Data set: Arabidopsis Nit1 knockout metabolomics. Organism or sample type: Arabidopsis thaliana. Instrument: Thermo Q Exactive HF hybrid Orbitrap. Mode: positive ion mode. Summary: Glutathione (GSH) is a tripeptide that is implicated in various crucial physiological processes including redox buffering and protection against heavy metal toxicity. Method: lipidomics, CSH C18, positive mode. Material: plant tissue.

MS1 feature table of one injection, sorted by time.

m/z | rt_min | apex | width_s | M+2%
963.618 | 4.82 | 5.1e5 | 4 | -
921.572 | 4.82 | 4.4e5 | 6 | -
129.102 | 4.82 | 4.0e5 | 9 | -
194.121 | 4.82 | 3.4e5 | 5 | -
787.534 | 4.82 | 3.8e6 | 3 | 11
324.217 | 4.82 | 3.4e6 | 9 | -
700.574 | 4.82 | 2.5e6 | 3 | 12
722.556 | 4.82 | 2.2e6 | 2 | 14
927.490 | 4.82 | 9.9e5 | 2 | 39
864.588 | 4.82 | 9.4e5 | 3 | 22
797.519 | 4.82 | 8.1e5 | 3 | -
478.390 | 4.82 | 7.4e5 | 8 | -
724.490 | 4.82 | 6.7e5 | 2 | -
350.255 | 4.82 | 6.1e5 | 11 | -
603.535 | 4.82 | 5.8e5 | 3 | -
880.592 | 4.82 | 5.3e5 | 3 | -
209.081 | 4.82 | 4.9e5 | 6 | -
748.550 | 4.82 | 4.8e5 | 4 | -
413.267 | 4.82 | 4.7e5 | 5 | -
567.421 | 4.82 | 3.6e5 | 4 | -
144.175 | 4.82 | 3.6e5 | 12 | -
660.443 | 4.82 | 3.4e5 | 6 | -
301.141 | 4.83 | 1.9e6 | 7 | -
300.145 | 4.83 | 9.6e5 | 13 | -
308.208 | 4.83 | 3.9e5 | 10 | -
259.148 | 4.84 | 3.3e5 | 3 | -
883.538 | 4.85 | 1.9e6 | 3 | -
411.363 | 4.85 | 8.7e5 | 3 | -
749.518 | 4.85 | 6.6e5 | 3 | -
412.366 | 4.85 | 4.2e5 | 3 | -
214.106 | 4.85 | 4.1e5 | 8 | -
810.565 | 4.85 | 3.9e5 | 3 | -
744.562 | 4.85 | 1.1e6 | 3 | -
405.786 | 4.85 | 3.4e5 | 3 | -
214.080 | 4.86 | 1.5e6 | 9 | -
214.102 | 4.86 | 1.1e6 | 8 | -
159.031 | 4.86 | 7.4e5 | 11 | -
767.483 | 4.86 | 5.9e5 | 4 | -
200.074 | 4.87 | 7.0e5 | 11 | -
192.639 | 4.87 | 4.6e5 | 3 | -
429.373 | 4.87 | 3.2e5 | 6 | -
613.266 | 4.87 | 1.7e6 | 3 | -
792.556 | 4.87 | 1.3e6 | 3 | -
913.588 | 4.87 | 9.8e5 | 3 | -
908.632 | 4.87 | 8.1e5 | 3 | 12
242.121 | 4.87 | 5.4e5 | 11 | -
426.304 | 4.87 | 5.3e5 | 4 | -
187.058 | 4.87 | 5.1e5 | 11 | -
788.525 | 4.87 | 4.2e5 | 2 | -
850.597 | 4.88 | 3.4e6 | 3 | 14
891.564 | 4.88 | 1.6e6 | 5 | 27
869.544 | 4.88 | 9.7e5 | 3 | 45
920.562 | 4.88 | 7.8e5 | 9 | -
183.135 | 4.88 | 4.7e5 | 6 | -
923.518 | 4.88 | 3.4e5 | 3 | -
212.074 | 4.88 | 3.4e5 | 17 | -
632.526 | 4.88 | 3.3e5 | 2 | -
604.495 | 4.89 | 2.1e6 | 3 | -
576.498 | 4.89 | 3.7e5 | 2 | -
818.569 | 4.89 | 3.3e5 | 3 | -
554.515 | 4.90 | 3.5e6 | 3 | 8
160.023 | 4.90 | 4.5e5 | 12 | -
880.592 | 4.90 | 2.4e6 | 4 | 14
863.566 | 4.90 | 1.2e6 | 4 | -
214.074 | 4.90 | 5.1e5 | 8 | -
603.535 | 4.91 | 3.5e6 | 4 | 11
214.078 | 4.91 | 1.4e6 | 19 | -
247.167 | 4.91 | 4.1e5 | 11 | -
951.586 | 4.92 | 3.0e6 | 2 | -
808.550 | 4.92 | 1.4e6 | 3 | -
786.574 | 4.92 | 1.2e6 | 3 | 16
793.569 | 4.92 | 1.1e6 | 2 | -
764.532 | 4.92 | 9.2e5 | 6 | -
901.549 | 4.92 | 8.9e5 | 2 | -
836.638 | 4.92 | 8.0e5 | 2 | -
787.488 | 4.92 | 4.1e5 | 2 | -
765.619 | 4.92 | 3.8e5 | 3 | -
793.499 | 4.92 | 3.6e5 | 3 | -
785.552 | 4.92 | 3.4e5 | 2 | -
583.415 | 4.92 | 3.3e5 | 8 | -
808.594 | 4.92 | 4.1e6 | 2 | 24
747.609 | 4.92 | 1.3e6 | 7 | 34
728.524 | 4.92 | 1.1e6 | 3 | 11
144.377 | 4.92 | 1.0e6 | 3 | -
885.551 | 4.92 | 9.0e5 | 4 | -
191.636 | 4.92 | 8.4e5 | 3 | -
144.381 | 4.92 | 5.7e5 | 3 | -
629.515 | 4.92 | 5.1e5 | 2 | -
551.424 | 4.92 | 4.9e5 | 2 | -
813.550 | 4.92 | 4.9e5 | 2 | -
191.642 | 4.92 | 4.9e5 | 3 | -
550.418 | 4.92 | 4.6e5 | 2 | -
144.628 | 4.92 | 4.4e5 | 2 | -
784.549 | 4.92 | 3.8e5 | 3 | -
467.277 | 4.92 | 3.7e5 | 3 | -
191.887 | 4.92 | 3.5e5 | 2 | -
870.608 | 4.92 | 3.3e5 | 2 | -
744.563 | 4.93 | 2.1e6 | 3 | -
903.563 | 4.93 | 1.7e6 | 3 | 20
131.163 | 4.93 | 1.4e6 | 20 | -
